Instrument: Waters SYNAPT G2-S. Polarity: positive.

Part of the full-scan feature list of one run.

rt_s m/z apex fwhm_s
497 1151.493 3.3e4 9
497 1096.943 2.4e4 7
506 1148.210 4.2e4 4
506 1199.310 2.6e4 10
515 1176.842 3.6e4 6
516 1169.917 1.7e4 6
517 1175.735 6.5e4 8
517 1136.091 3.0e4 7
517 1175.874 2.8e4 7
522 1194.344 4.2e4 5
524 1143.879 6.4e4 4
524 1189.593 5.7e4 10
526 657.234 8.5e4 13
527 1130.678 5.0e4 7
529 357.088 1.4e6 6
529 176.071 4.3e5 5
529 198.052 2.7e5 6
529 160.043 1.6e5 3
529 182.024 6.2e4 3
529 1179.198 3.3e4 6
529 114.037 2.5e4 4
529 181.073 2.2e4 3
529 335.106 2.0e4 4
539 1069.291 1.1e5 5
540 1069.426 8.3e4 4
541 1070.049 3.6e4 9
541 1191.579 2.7e4 6
543 1107.345 3.0e4 11
548 1148.922 2.6e4 11
548 1075.597 1.7e4 7
553 1135.904 4.8e4 7
559 1117.976 4.0e4 6
567 335.105 2.0e4 9
571 1142.849 4.5e4 6
571 1114.507 2.5e4 11
579 1115.011 4.8e4 6
590 1168.634 2.5e4 9
592 1110.202 2.4e4 11
594 1145.006 2.0e4 6
609 437.193 1.8e5 5
